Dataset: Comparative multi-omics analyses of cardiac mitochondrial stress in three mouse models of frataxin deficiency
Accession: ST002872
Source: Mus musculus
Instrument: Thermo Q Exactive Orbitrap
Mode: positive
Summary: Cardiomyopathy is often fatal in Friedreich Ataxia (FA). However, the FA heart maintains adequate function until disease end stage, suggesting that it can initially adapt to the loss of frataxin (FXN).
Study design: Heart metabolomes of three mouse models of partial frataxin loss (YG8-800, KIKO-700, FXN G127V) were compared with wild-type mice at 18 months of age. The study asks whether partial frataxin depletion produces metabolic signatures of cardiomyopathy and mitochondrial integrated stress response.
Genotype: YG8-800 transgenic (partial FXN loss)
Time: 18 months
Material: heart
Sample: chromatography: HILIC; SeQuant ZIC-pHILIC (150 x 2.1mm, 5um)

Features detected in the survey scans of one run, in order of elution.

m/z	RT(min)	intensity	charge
397.102	14.42	7.0e4	-
394.145	14.42	3.2e4	-
335.045	14.42	2.7e4	-
537.600	14.47	2.9e4	-
249.071	14.49	1.7e5	1
100.112	14.49	7.3e4	-
271.053	14.49	4.6e4	-
537.099	14.53	7.9e4	-
390.022	14.55	2.2e5	1
290.207	14.55	9.3e4	1
746.097	14.55	8.1e4	1
212.105	14.55	3.8e4	-
262.897	14.55	3.4e4	-
412.004	14.55	3.3e4	-
163.107	14.55	2.4e4	-
385.067	14.58	1.2e5	-
332.019	14.58	2.9e4	-
509.971	14.58	2.6e4	-
142.938	14.60	1.4e5	-
262.887	14.60	6.6e4	-
137.983	14.60	3.4e4	-
257.932	14.60	2.4e4	-
466.013	14.62	1.8e5	1
183.965	14.62	1.1e5	-
164.920	14.62	6.9e4	-
338.030	14.64	2.0e5	1
152.056	14.64	5.9e4	-
212.087	14.64	4.7e4	-
344.148	14.64	3.0e4	-
356.075	14.64	2.7e4	-
585.961	14.64	2.3e4	-
606.084	14.69	8.9e4	1
360.012	14.71	5.0e4	-
628.066	14.71	2.2e4	-
487.995	14.73	4.2e4	-
248.076	14.73	3.8e4	-
390.079	14.73	3.4e4	-
212.105	14.73	2.6e4	-
432.887	14.75	2.5e4	-
164.930	14.77	9.1e4	-
160.108	14.77	2.5e4	-
300.891	14.77	2.3e4	-
339.970	14.77	2.2e4	-
128.953	14.80	8.7e4	-
246.191	14.80	4.2e4	-
457.268	14.80	2.5e4	-
454.869	14.80	2.3e4	-
262.906	14.82	5.6e4	-
220.925	14.82	3.3e4	-
502.002	14.84	2.2e5	-
484.975	14.84	1.1e5	-
268.163	14.84	7.9e4	-
506.957	14.84	6.8e4	-
331.944	14.84	2.4e4	-
247.178	14.86	8.0e4	-
415.134	14.86	2.7e4	-
528.940	14.86	2.5e4	-
113.046	14.88	3.5e4	-
503.005	14.91	2.4e4	-
327.085	14.93	2.8e4	-
123.594	14.95	8.6e4	-
212.104	14.95	2.6e4	-
261.120	14.97	6.9e4	-
277.013	14.97	4.6e4	-
356.057	14.97	3.9e4	-
204.134	14.97	2.6e4	-
340.019	14.97	2.6e4	-
316.051	14.99	1.4e5	1
322.992	14.99	1.2e5	-
362.984	14.99	1.1e5	-
297.056	14.99	6.3e4	1
409.018	14.99	6.2e4	-
252.971	14.99	4.5e4	-
407.030	14.99	4.1e4	-
318.039	14.99	3.9e4	-
256.042	14.99	3.8e4	-
297.006	14.99	3.6e4	-
429.024	14.99	3.1e4	-
431.000	14.99	3.0e4	-
429.012	14.99	2.9e4	-
193.133	14.99	2.7e4	-
154.061	14.99	2.7e4	-
576.995	14.99	2.6e4	-
228.044	14.99	2.4e4	-
341.003	15.01	1.3e5	-
230.990	15.01	5.2e4	-
250.050	15.01	4.5e4	-
210.061	15.01	4.3e4	-
354.006	15.01	3.4e4	-
460.948	15.01	2.5e4	-
234.077	15.04	4.2e5	1
126.066	15.04	6.1e4	-
384.966	15.06	1.1e5	-
483.991	15.06	5.9e4	-
275.024	15.06	4.8e4	-
356.956	15.06	3.6e4	-
258.979	15.06	3.4e4	-
451.006	15.06	2.5e4	-
334.962	15.06	2.3e4	-
487.213	15.08	5.8e4	1
406.948	15.08	2.5e4	-
306.075	15.17	2.2e5	1
174.123	15.21	6.4e4	-
262.128	15.21	3.5e4	-
328.057	15.23	4.3e4	-
325.160	15.25	1.5e5	1
361.121	15.28	2.5e4	-
156.077	15.30	2.0e5	1
151.096	15.30	1.2e5	-
159.610	15.30	1.2e5	2
509.090	15.30	5.2e4	-
161.071	15.30	3.0e4	-
126.102	15.30	3.0e4	-
147.105	15.32	1.6e5	-
147.117	15.32	1.2e5	-
147.103	15.32	5.2e4	-
111.092	15.32	4.5e4	-
270.148	15.32	3.8e4	-
130.081	15.32	3.4e4	-
212.105	15.32	3.2e4	-
267.071	15.32	3.2e4	-
130.090	15.32	2.7e4	-
147.124	15.32	2.6e4	-
343.164	15.32	2.6e4	-
340.189	15.34	5.9e4	-
289.053	15.34	5.8e4	-
303.202	15.34	4.1e4	-
311.035	15.34	2.9e4	-
531.072	15.34	2.8e4	-
654.108	15.34	2.5e4	-
347.228	15.34	2.3e4	-
169.094	15.36	3.2e5	1
129.102	15.36	2.7e5	1
293.218	15.36	8.5e4	-
487.108	15.36	6.2e4	-
363.046	15.36	4.7e4	-
423.182	15.36	4.1e4	-
399.144	15.36	3.0e4	-
162.055	15.36	2.7e4	-
365.035	15.36	2.7e4	-
359.163	15.36	2.6e4	-
84.081	15.38	2.8e5	1
191.076	15.38	2.7e5	-
102.091	15.38	2.0e5	-
148.110	15.38	1.8e5	1
446.083	15.38	1.1e5	1
327.079	15.38	1.0e5	-
291.112	15.38	6.3e4	-
112.076	15.38	5.5e4	-
570.206	15.38	3.1e4	-
249.102	15.38	2.8e4	-
101.107	15.38	2.3e4	-
117.102	15.40	6.1e4	-
413.164	15.40	5.4e4	-
610.185	15.40	4.8e4	1
229.103	15.40	3.2e4	-
385.028	15.40	2.4e4	-
483.004	15.43	2.3e4	-
464.081	15.45	3.6e5	1
99.091	15.45	1.4e5	-
486.062	15.45	5.7e4	-
307.160	15.45	3.5e4	-
329.068	15.45	2.7e4	-
481.016	15.47	2.9e4	-
131.118	15.49	2.3e4	-
74.071	15.51	7.1e4	-
148.060	15.56	2.4e5	-
148.080	15.56	3.7e4	-
132.081	15.56	2.5e4	-
466.112	15.58	6.4e4	-
166.052	15.67	2.8e4	-
175.133	15.71	2.3e4	-
358.029	15.76	2.9e4	-
70.065	15.78	6.0e4	-
371.212	15.78	2.6e4	-
136.087	15.78	2.4e4	-
158.092	15.80	3.4e5	1
386.206	15.80	2.1e5	1
355.085	15.80	7.9e4	-
179.090	15.80	3.5e4	-
511.011	15.80	2.5e4	-
393.041	15.80	2.2e4	-
176.116	15.82	4.2e5	1
219.082	15.82	1.9e5	1
295.077	15.82	9.0e4	-
317.059	15.82	6.6e4	-
349.230	15.82	3.4e4	-
391.052	15.82	2.5e4	-
157.108	15.82	2.4e4	-
319.118	15.82	2.3e4	-
279.093	15.85	3.0e4	-
213.074	15.85	2.3e4	-
175.125	15.87	1.3e5	-
129.113	15.89	8.1e4	-
175.131	15.89	4.6e4	-
175.104	15.89	3.6e4	-
173.103	15.96	1.3e5	-
145.108	15.96	9.2e4	-
128.101	15.96	3.9e4	-
146.092	15.96	3.9e4	-
